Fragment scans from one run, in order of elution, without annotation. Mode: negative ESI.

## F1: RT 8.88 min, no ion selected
255.2000=100

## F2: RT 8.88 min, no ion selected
255.2000=100

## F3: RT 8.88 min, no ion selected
255.2000=100

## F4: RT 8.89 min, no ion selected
288.2900=100

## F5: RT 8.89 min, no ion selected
241.2000=100

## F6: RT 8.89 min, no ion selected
241.0000=100

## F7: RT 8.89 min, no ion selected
255.2000=100

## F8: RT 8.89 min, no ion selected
255.2000=100

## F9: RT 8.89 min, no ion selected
255.2000=100

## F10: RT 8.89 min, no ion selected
255.2000=100

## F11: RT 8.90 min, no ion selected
288.2900=100

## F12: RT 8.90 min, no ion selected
241.2000=100

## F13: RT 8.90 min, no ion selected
241.0000=100

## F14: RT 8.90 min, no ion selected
255.2000=100

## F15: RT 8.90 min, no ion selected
255.2000=100

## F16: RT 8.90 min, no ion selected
255.2000=100

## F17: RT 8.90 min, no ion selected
255.2000=100

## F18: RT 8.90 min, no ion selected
288.2900=100

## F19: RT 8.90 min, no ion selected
241.2000=100

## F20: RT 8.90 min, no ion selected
241.0000=100

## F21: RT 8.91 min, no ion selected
255.2000=100

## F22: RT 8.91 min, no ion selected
255.2000=100

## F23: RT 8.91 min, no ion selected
255.2000=100

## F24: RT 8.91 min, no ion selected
255.2000=100

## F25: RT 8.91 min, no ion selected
288.2900=100

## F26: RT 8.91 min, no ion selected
241.2000=100

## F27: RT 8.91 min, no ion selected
241.0000=100

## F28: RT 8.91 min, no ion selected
255.2000=100

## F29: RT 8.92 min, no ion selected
255.2000=100

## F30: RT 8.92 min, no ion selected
255.2000=100

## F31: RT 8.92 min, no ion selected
255.2000=100

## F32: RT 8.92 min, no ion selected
288.2900=100

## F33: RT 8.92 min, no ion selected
241.2000=100

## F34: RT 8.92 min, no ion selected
241.0000=100

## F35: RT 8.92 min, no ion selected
255.2000=100

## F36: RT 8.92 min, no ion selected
255.2000=100

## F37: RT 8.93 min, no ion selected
255.2000=100

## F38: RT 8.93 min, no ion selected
255.2000=100

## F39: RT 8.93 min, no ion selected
288.2900=100

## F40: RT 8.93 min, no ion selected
241.2000=100

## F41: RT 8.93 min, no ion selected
241.0000=100

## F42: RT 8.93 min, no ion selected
255.2000=100

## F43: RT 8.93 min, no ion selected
255.2000=100

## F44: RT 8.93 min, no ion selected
255.2000=100

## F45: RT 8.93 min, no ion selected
255.2000=100

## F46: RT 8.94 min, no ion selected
288.2900=100

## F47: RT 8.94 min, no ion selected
241.2000=100

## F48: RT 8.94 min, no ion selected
241.0000=100

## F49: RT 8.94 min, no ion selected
255.2000=100

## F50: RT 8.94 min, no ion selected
255.2000=100

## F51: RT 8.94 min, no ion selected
255.2000=100

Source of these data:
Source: Mus musculus
MS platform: Agilent 6460 QQQ
Sample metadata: extract: no heat step; treatment: MED1 low-complexity domain with 150 nM RNA; metabolite timing: added before incubation; method: standard dilution 1 in 20; material: liver metabolite extract with MED1 condensates; fraction: input
Title: Biomolecular condensates create phospholipid-enriched microenvironments (Part 6)
